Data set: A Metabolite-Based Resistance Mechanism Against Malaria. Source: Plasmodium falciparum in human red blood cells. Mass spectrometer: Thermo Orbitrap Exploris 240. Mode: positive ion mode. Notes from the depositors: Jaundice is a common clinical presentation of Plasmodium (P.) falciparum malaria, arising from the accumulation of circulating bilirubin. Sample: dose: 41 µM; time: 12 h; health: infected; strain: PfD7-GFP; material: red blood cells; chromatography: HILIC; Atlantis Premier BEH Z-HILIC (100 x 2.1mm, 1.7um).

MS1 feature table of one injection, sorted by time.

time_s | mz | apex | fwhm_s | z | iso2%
174 | 617.1523 | 6.5e4 | 19 | 1 | -
174 | 292.1322 | 6.1e4 | 16 | - | -
174 | 654.1307 | 5.8e4 | 31 | 1 | -
174 | 669.1788 | 1.7e5 | 22 | 1 | -
174 | 690.1087 | 1.3e5 | 19 | 1 | -
176 | 651.1446 | 3.8e5 | 35 | 1 | 31
176 | 163.1228 | 1.0e5 | 13 | - | -
177 | 671.1750 | 6.1e4 | 11 | 1 | -
177 | 692.1056 | 4.5e4 | 17 | - | -
178 | 130.1588 | 2.1e5 | 44 | - | -
178 | 61.0476 | 2.0e5 | 12 | - | -
178 | 260.1060 | 5.9e4 | 11 | - | -
178 | 675.1376 | 4.5e4 | 24 | - | -
179 | 167.0925 | 1.2e5 | 22 | - | -
180 | 701.1405 | 9.3e4 | 44 | 1 | -
181 | 171.1489 | 2.8e5 | 63 | - | -
181 | 200.0850 | 1.8e5 | 12 | - | -
181 | 85.0758 | 6.5e4 | 26 | - | -
182 | 111.0915 | 2.2e5 | 126 | - | -
183 | 684.1631 | 4.0e5 | 55 | 1 | -
184 | 118.0861 | 1.9e5 | 84 | - | -
184 | 191.0483 | 8.1e4 | 12 | - | -
185 | 195.1224 | 3.8e5 | 57 | - | -
185 | 862.3122 | 1.3e5 | 16 | 1 | 17
185 | 269.1257 | 6.7e4 | 15 | - | -
185 | 104.0704 | 6.6e4 | 33 | - | -
185 | 285.0996 | 5.2e4 | 15 | - | -
185 | 246.1869 | 4.3e4 | 11 | - | -
186 | 700.1370 | 2.2e5 | 52 | - | -
186 | 203.1833 | 2.0e5 | 18 | - | -
186 | 61.0476 | 1.9e5 | 16 | - | -
186 | 706.2187 | 1.7e5 | 36 | 1 | -
186 | 660.2130 | 9.8e4 | 36 | - | -
186 | 420.3314 | 7.1e4 | 115 | - | -
186 | 708.2420 | 5.4e4 | 39 | - | -
186 | 201.1384 | 4.6e4 | 17 | - | -
186 | 686.1689 | 4.3e4 | 39 | - | -
187 | 245.1281 | 6.9e4 | 14 | - | -
187 | 168.0653 | 3.5e5 | 4 | - | -
187 | 102.1275 | 1.3e5 | 135 | - | -
